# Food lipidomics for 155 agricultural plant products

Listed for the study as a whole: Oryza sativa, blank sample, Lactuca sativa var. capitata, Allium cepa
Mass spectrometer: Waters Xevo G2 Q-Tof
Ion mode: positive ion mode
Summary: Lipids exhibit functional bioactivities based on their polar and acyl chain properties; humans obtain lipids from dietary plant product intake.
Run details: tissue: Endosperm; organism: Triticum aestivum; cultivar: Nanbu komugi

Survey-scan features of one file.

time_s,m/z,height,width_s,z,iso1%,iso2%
38,269.143,6.4e2,2,-,-,-
38,267.124,8.8e2,2,-,-,-
38,199.094,7.3e2,3,-,-,-
38,213.113,1.4e3,9,-,-,-
38,234.135,8.8e2,3,-,-,-
38,281.178,6.3e2,1,-,-,-
39,156.080,7.7e2,2,-,-,-
39,163.133,7.0e2,2,-,-,-
39,260.149,1.2e3,10,-,-,-
39,271.155,9.2e2,4,-,-,-
39,295.196,8.3e2,2,-,-,-
39,223.135,7.8e2,2,-,-,-
39,197.157,9.1e2,3,-,-,-
39,193.127,5.9e2,4,-,-,-
39,228.197,1.1e3,2,-,-,-
39,225.113,9.4e2,5,-,-,-
39,269.135,8.2e2,7,-,-,-
39,253.175,7.9e2,3,-,-,-
39,225.157,7.3e2,2,-,-,-
39,137.097,6.5e2,1,-,-,-
40,193.122,8.4e2,13,-,-,-
40,239.133,8.4e2,2,-,-,-
40,211.103,6.6e2,2,-,-,-
40,251.125,7.2e2,2,-,-,-
40,244.160,6.5e2,2,-,-,-
40,167.107,1.6e3,4,-,-,-
40,129.102,8.6e2,9,-,-,-
40,103.956,5.9e2,9,-,-,-
41,274.164,9.8e2,6,-,-,-
41,181.122,8.2e2,5,-,-,-
41,199.139,6.6e2,2,-,-,-
41,139.074,6.6e2,6,-,-,-
41,237.149,7.8e2,3,-,-,-
41,101.062,6.4e2,2,-,-,-
41,157.085,1.0e3,7,-,-,-
41,185.086,8.2e2,2,-,-,-
42,197.117,1.3e3,5,-,-,-
42,288.177,1.2e3,5,-,-,-
42,251.184,9.9e2,3,-,-,-
42,267.194,6.5e2,1,-,-,-
42,179.106,6.1e2,6,-,-,-
42,371.281,1.4e3,4,-,-,-
42,255.195,1.0e3,4,-,-,-
42,297.246,9.8e2,5,-,-,-
42,188.966,9.4e2,2,-,-,-
42,205.090,8.0e2,6,-,-,-
42,223.131,6.6e2,3,-,-,-
42,302.195,6.9e2,2,-,-,-
42,228.135,6.1e2,5,-,-,-
42,207.166,6.1e2,2,-,-,-
43,391.282,8.8e2,3,-,-,-
43,276.148,7.4e2,2,-,-,-
43,229.113,6.8e2,1,-,-,-
43,187.098,6.4e2,5,-,-,-
43,139.046,8.4e2,2,-,-,-
43,253.182,8.2e2,3,-,-,-
43,211.097,7.6e2,2,-,-,-
43,267.162,6.8e2,6,-,-,-
43,195.136,1.2e3,2,-,-,-
43,253.143,1.0e3,4,-,-,-
43,304.177,9.2e2,2,-,-,-
43,213.150,8.7e2,8,-,-,-
43,199.099,7.1e2,7,-,-,-
43,225.188,6.9e2,3,-,-,-
43,139.114,6.1e2,7,-,-,-
43,260.148,1.2e3,2,-,-,-
43,411.267,8.8e2,3,-,-,-
43,229.105,7.1e2,1,-,-,-
44,267.148,7.4e2,3,-,-,-
44,153.092,8.9e2,12,-,-,-
44,245.135,8.0e2,5,-,-,-
44,139.077,7.9e2,4,-,-,-
44,227.201,7.2e2,4,-,-,-
44,311.183,6.3e2,3,-,-,-
44,130.159,7.5e2,9,-,-,-
44,185.119,1.1e3,2,-,-,-
44,313.237,8.0e2,8,-,-,-
44,257.142,7.1e2,3,-,-,-
44,167.069,7.1e2,2,-,-,-
44,269.209,6.7e2,2,-,-,-
44,215.134,6.5e2,3,-,-,-
44,285.138,6.3e2,1,-,-,-
45,239.128,1.5e3,9,-,-,-
45,157.087,1.4e3,3,-,-,-
45,371.277,1.1e3,3,-,-,-
45,211.099,6.9e2,3,-,-,-
46,170.128,1.6e3,4,-,-,-
46,157.083,1.0e3,2,-,-,-
46,141.093,9.2e2,9,-,-,-
46,302.202,6.2e2,4,-,-,-
46,213.113,1.6e3,19,-,-,-
46,260.151,1.5e3,3,-,-,-
46,190.958,1.4e3,10,-,-,-
46,288.190,8.9e2,2,-,-,-
46,246.174,7.9e2,4,-,-,-
46,251.164,7.1e2,2,-,-,-
46,255.123,6.7e2,5,-,-,-
46,185.121,1.2e3,3,-,-,-
46,225.115,7.9e2,2,-,-,-
46,235.132,6.1e2,3,-,-,-
46,255.198,5.9e2,4,-,-,-
46,185.114,1.3e3,2,-,-,-
46,269.140,8.7e2,2,-,-,-
46,199.098,6.7e2,4,-,-,-
46,295.227,6.0e2,4,-,-,-
47,391.282,9.5e2,4,-,-,-
47,271.158,6.6e2,1,-,-,-
47,225.150,6.7e2,3,-,-,-
47,304.180,6.1e2,3,-,-,-
47,167.108,1.1e3,2,-,-,-
47,267.157,9.1e2,3,-,-,-
47,199.172,8.6e2,5,-,-,-
47,283.157,7.9e2,2,-,-,-
47,205.087,1.2e3,9,-,-,-
47,280.164,7.9e2,3,-,-,-
47,269.132,7.2e2,2,-,-,-
48,269.250,1.4e3,9,-,-,-
48,227.200,1.1e3,2,-,-,-
48,127.076,8.5e2,4,-,-,-
48,244.155,1.6e3,8,-,-,-
48,195.140,1.3e3,3,-,-,-
48,187.098,8.3e2,2,-,-,-
48,267.139,7.8e2,2,-,-,-
48,188.959,1.7e3,9,-,-,-
48,318.191,6.7e2,8,-,-,-
48,211.132,1.7e3,4,-,-,-
48,262.168,8.5e2,2,-,-,-
48,181.088,6.3e2,4,-,-,-
48,281.141,6.2e2,4,-,-,-
49,170.131,1.7e3,10,-,-,-
49,211.169,8.2e2,1,-,-,-
49,137.100,7.3e2,2,-,-,-
49,109.105,6.0e2,2,-,-,-
49,119.091,1.1e3,5,-,-,-
49,225.112,9.7e2,3,-,-,-
49,253.179,8.9e2,3,-,-,-
49,243.127,8.6e2,3,-,-,-
49,251.163,6.5e2,2,-,-,-
49,251.189,8.1e2,4,-,-,-
49,237.150,7.4e2,3,-,-,-
49,255.161,1.3e3,6,-,-,-
49,101.061,7.0e2,4,-,-,-
49,239.167,6.8e2,4,-,-,-
50,130.156,8.4e2,2,-,-,-
50,125.096,7.0e2,2,-,-,-
50,139.051,1.5e3,7,-,-,-
50,246.165,9.0e2,2,-,-,-
50,253.144,8.8e2,4,-,-,-
50,262.171,8.0e2,2,-,-,-
50,295.187,7.7e2,3,-,-,-
50,288.186,7.4e2,3,-,-,-
50,199.165,6.4e2,2,-,-,-
50,258.127,5.9e2,2,-,-,-
50,267.120,9.9e2,2,-,-,-
50,165.090,8.7e2,3,-,-,-
50,155.073,6.1e2,2,-,-,-
51,197.119,1.1e3,6,-,-,-
51,241.143,9.8e2,5,-,-,-
51,255.128,6.4e2,3,-,-,-
51,293.133,6.0e2,1,-,-,-
51,137.097,8.1e2,14,-,-,-
51,391.288,7.3e2,1,-,-,-
51,280.167,6.6e2,2,-,-,-
51,290.163,6.5e2,3,-,-,-
51,227.203,1.2e3,1,-,-,-
51,141.092,1.0e3,6,-,-,-
51,276.144,7.7e2,3,-,-,-
51,271.158,7.3e2,3,-,-,-
51,245.136,6.5e2,4,-,-,-
51,181.122,6.0e2,2,-,-,-
51,201.113,1.2e3,9,-,-,-
52,225.186,8.0e2,3,-,-,-
52,262.159,6.6e2,4,-,-,-
52,155.070,5.9e2,4,-,-,-
52,129.103,1.0e3,4,-,-,-
52,213.151,8.2e2,4,-,-,-
52,199.172,6.3e2,4,-,-,-
52,225.116,9.4e2,6,-,-,-
52,199.100,8.4e2,3,-,-,-
52,244.154,1.0e3,5,-,-,-
52,267.152,9.3e2,5,-,-,-
52,167.109,9.0e2,3,-,-,-
52,195.140,7.9e2,3,-,-,-
52,229.107,7.3e2,9,-,-,-
52,195.122,7.3e2,2,-,-,-
52,225.149,6.8e2,2,-,-,-
52,253.183,6.2e2,3,-,-,-
53,241.147,8.8e2,3,-,-,-
53,246.139,8.1e2,3,-,-,-
53,512.332,7.3e2,3,-,-,-
53,293.206,6.6e2,2,-,-,-
53,183.144,6.3e2,3,-,-,-
53,183.101,1.7e3,4,-,-,-
53,153.089,1.0e3,2,-,-,-
53,113.060,6.5e2,3,-,-,-
53,311.187,6.2e2,3,-,-,-
53,274.165,1.2e3,9,-,-,-
53,318.183,9.3e2,3,-,-,-
53,304.172,6.7e2,2,-,-,-
54,269.141,7.7e2,4,-,-,-
